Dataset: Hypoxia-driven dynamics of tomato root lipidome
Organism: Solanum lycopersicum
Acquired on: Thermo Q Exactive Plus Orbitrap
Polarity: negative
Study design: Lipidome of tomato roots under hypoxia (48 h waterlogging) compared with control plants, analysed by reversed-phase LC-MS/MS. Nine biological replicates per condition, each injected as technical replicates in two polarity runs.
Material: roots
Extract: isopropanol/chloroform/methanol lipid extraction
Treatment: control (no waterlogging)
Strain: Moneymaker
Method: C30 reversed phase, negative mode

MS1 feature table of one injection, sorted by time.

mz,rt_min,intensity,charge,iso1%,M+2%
118.935,24.44,8.0e4,-,-,-
336.856,24.44,7.9e4,-,-,-
192.890,24.44,6.9e4,-,-,-
164.895,24.44,6.7e4,-,-,-
186.887,24.44,6.4e4,-,-,-
102.931,24.44,5.8e4,-,-,-
290.866,24.44,5.7e4,-,-,-
189.888,24.44,5.7e4,-,-,-
124.990,24.44,5.5e4,-,-,-
334.855,24.44,5.3e4,-,-,-
160.990,24.44,5.3e4,-,-,-
340.860,24.44,5.2e4,-,-,-
134.893,24.47,3.3e5,-,-,-
136.890,24.47,1.1e5,1,16,-
127.039,24.47,9.4e4,-,-,-
209.849,24.47,8.7e4,-,-,-
157.900,24.47,7.5e4,-,-,-
210.848,24.47,7.5e4,-,-,-
101.923,24.47,6.9e4,-,-,-
214.851,24.47,5.1e4,-,-,-
212.849,24.50,1.0e5,-,-,-
113.988,24.52,5.4e5,-,-,-
383.259,24.52,4.7e5,-,-,-
113.024,24.52,2.4e5,-,-,-
206.850,24.52,7.9e4,-,-,-
208.848,24.52,5.2e4,-,-,-
415.224,24.55,2.3e5,-,-,-
112.946,24.55,1.9e5,-,-,-
437.206,24.55,1.7e5,1,23,-
793.656,24.55,8.5e4,-,-,-
839.662,24.55,5.8e4,-,-,-
127.039,24.58,7.9e4,-,-,-
885.683,24.58,5.9e4,1,47,-
173.925,24.60,5.6e4,-,-,-
768.672,24.60,5.3e4,1,42,-
226.978,24.63,3.1e5,-,-,-
551.199,24.63,2.5e5,1,29,-
597.189,24.63,2.3e5,1,35,-
147.920,24.63,2.0e5,-,-,-
407.169,24.63,8.9e4,-,-,-
161.893,24.63,8.0e4,-,-,-
726.662,24.63,7.5e4,1,54,-
128.927,24.63,5.2e4,-,-,-
997.749,24.66,1.5e5,1,59,25
248.960,24.66,1.2e5,-,-,-
176.912,24.66,9.7e4,-,-,-
112.998,24.66,8.7e4,-,-,-
222.030,24.66,5.4e4,-,-,-
845.652,24.68,8.1e4,1,64,-
897.683,24.68,5.2e4,1,51,-
738.662,24.76,3.1e5,1,49,14
239.060,24.77,6.3e4,-,-,-
113.988,24.81,5.5e5,-,-,-
112.997,24.81,6.7e4,-,-,-
117.935,24.84,4.3e5,-,-,-
828.649,24.84,4.2e5,1,57,14
112.980,24.87,2.2e5,-,-,-
194.929,24.87,9.8e4,-,-,-
613.557,24.87,9.1e4,-,-,-
157.900,24.87,6.6e4,-,-,-
102.931,24.87,6.5e4,-,-,-
145.923,24.89,4.5e5,1,9,49
551.199,24.89,3.1e5,1,31,-
220.877,24.89,2.7e5,-,-,-
114.933,24.89,2.3e5,-,-,-
942.717,24.89,2.3e5,1,62,-
112.945,24.89,2.2e5,-,-,-
189.920,24.89,1.8e5,-,-,-
188.887,24.89,1.2e5,-,-,-
407.169,24.89,1.1e5,-,-,-
112.998,24.89,7.8e4,-,-,-
164.894,24.89,7.6e4,-,-,-
161.893,24.89,7.3e4,-,-,-
118.923,24.92,2.9e5,-,-,-
190.888,24.92,1.8e5,-,-,-
117.927,24.95,5.4e5,-,-,-
248.960,24.95,4.1e5,-,-,-
113.925,24.95,3.4e5,-,-,-
597.189,24.95,2.6e5,1,41,10
112.980,24.95,2.2e5,-,-,-
258.901,24.95,1.8e5,-,-,-
342.855,24.95,1.5e5,-,-,-
643.179,24.95,1.5e5,1,51,-
113.024,24.95,1.3e5,-,-,-
180.972,24.95,1.3e5,-,-,-
980.769,24.95,1.2e5,1,55,-
197.963,24.95,1.0e5,-,-,-
131.914,24.95,1.0e5,-,-,-
210.916,24.95,9.0e4,-,-,-
158.892,24.95,8.5e4,-,-,-
127.039,24.95,8.4e4,-,-,-
287.866,24.95,7.9e4,-,-,-
251.885,24.95,7.7e4,-,-,-
134.921,24.95,7.1e4,-,-,-
332.827,24.95,7.1e4,-,-,-
294.950,24.95,6.6e4,-,-,-
241.856,24.95,5.8e4,-,-,-
173.868,24.95,5.5e4,-,-,-
158.968,24.95,5.3e4,-,-,-
257.908,24.95,5.1e4,-,-,-
222.878,24.97,4.1e5,-,-,-
156.980,24.97,4.0e5,-,-,-
133.922,24.97,2.8e5,-,-,-
216.879,24.97,2.2e5,-,-,-
142.928,24.97,2.1e5,-,-,-
236.083,24.97,1.8e5,-,-,-
162.892,24.97,1.6e5,-,-,-
224.880,24.97,1.6e5,-,-,-
213.910,24.97,1.6e5,-,-,-
221.878,24.97,1.6e5,-,-,-
159.893,24.97,1.4e5,-,-,-
187.888,24.97,1.4e5,-,-,-
182.988,24.97,1.3e5,-,-,-
290.866,24.97,1.3e5,-,-,-
160.917,24.97,1.3e5,-,-,-
184.889,24.97,1.2e5,-,-,-
130.928,24.97,1.2e5,-,-,-
271.016,24.97,1.0e5,-,-,-
336.856,24.97,1.0e5,-,-,-
136.890,24.97,9.8e4,-,-,-
148.938,24.97,8.4e4,-,-,-
189.888,24.97,7.5e4,-,-,-
288.865,24.97,7.3e4,-,-,-
236.930,24.97,6.7e4,-,-,-
280.898,24.97,6.1e4,-,-,-
292.868,24.97,5.4e4,-,-,-
190.928,24.97,5.3e4,-,-,-
219.878,25.00,2.4e5,-,-,-
117.918,25.00,2.1e5,-,-,-
100.925,25.00,1.8e5,-,-,-
218.878,25.00,1.7e5,-,-,-
145.930,25.00,1.4e5,-,-,-
160.892,25.00,1.3e5,-,-,-
341.857,25.00,1.3e5,-,-,-
200.858,25.00,1.1e5,-,-,-
183.897,25.00,8.6e4,-,-,-
299.919,25.00,8.5e4,-,-,-
319.873,25.00,8.1e4,-,-,-
206.972,25.00,7.7e4,-,-,-
284.867,25.00,6.9e4,-,-,-
101.923,25.00,6.7e4,-,-,-
330.857,25.00,5.7e4,-,-,-
170.832,25.00,5.6e4,-,-,-
289.866,25.00,5.2e4,-,-,-
437.206,25.03,2.3e5,1,27,-
101.932,25.03,2.2e5,-,-,-
118.935,25.03,8.6e4,-,-,-
334.855,25.03,7.9e4,-,-,-
583.136,25.03,7.7e4,-,-,-
192.890,25.03,7.5e4,-,-,-
333.856,25.03,7.2e4,-,-,-
158.892,25.03,6.9e4,-,-,-
173.925,25.03,5.5e4,-,-,-
589.557,25.06,3.9e5,1,38,-
134.893,25.06,3.4e5,-,-,-
635.562,25.06,2.7e5,1,53,-
156.894,25.06,1.2e5,-,-,-
959.732,25.06,9.2e4,-,-,-
193.038,25.06,7.2e4,-,-,-
186.887,25.06,6.9e4,-,-,-
196.878,25.06,5.8e4,-,-,-
212.849,25.08,1.5e5,-,-,-
210.848,25.08,8.9e4,-,-,-
209.849,25.08,8.4e4,-,-,-
206.850,25.08,7.4e4,-,-,-
214.851,25.08,7.2e4,-,-,-
216.853,25.11,1.8e5,-,-,-
721.965,25.14,7.9e4,-,-,-
752.678,25.16,1.0e5,1,56,-
885.683,25.19,5.4e5,1,64,20
842.665,25.20,7.0e4,1,44,-
859.667,25.26,1.9e5,1,58,-
313.079,25.26,5.8e4,-,-,-
665.588,25.28,2.5e5,1,36,-
239.060,25.28,1.1e5,-,-,-
165.040,25.28,6.1e4,-,-,-
158.892,25.28,5.2e4,-,-,-
113.925,25.34,2.9e5,-,-,-
118.923,25.34,2.8e5,-,-,-
740.678,25.34,1.0e5,1,47,-
183.897,25.34,7.0e4,-,-,-
200.858,25.34,6.0e4,-,-,-
112.946,25.36,2.3e5,-,-,-
157.900,25.36,7.3e4,-,-,-
973.747,25.36,6.3e4,-,-,-
100.945,25.36,5.7e4,-,-,-
134.893,25.39,3.8e5,-,-,-
113.024,25.39,1.8e5,-,-,-
170.832,25.39,8.2e4,-,-,-
163.839,25.39,5.7e4,-,-,-
196.878,25.39,5.4e4,-,-,-
160.978,25.42,8.2e4,-,-,-
228.994,25.42,7.9e4,-,-,-
165.836,25.42,7.3e4,-,-,-
118.935,25.42,5.7e4,-,-,-
168.835,25.42,5.6e4,-,-,-
235.085,25.44,1.7e5,1,13,42
106.917,25.44,8.5e4,-,-,-
102.931,25.44,5.2e4,-,-,-
142.928,25.47,1.7e5,-,-,-
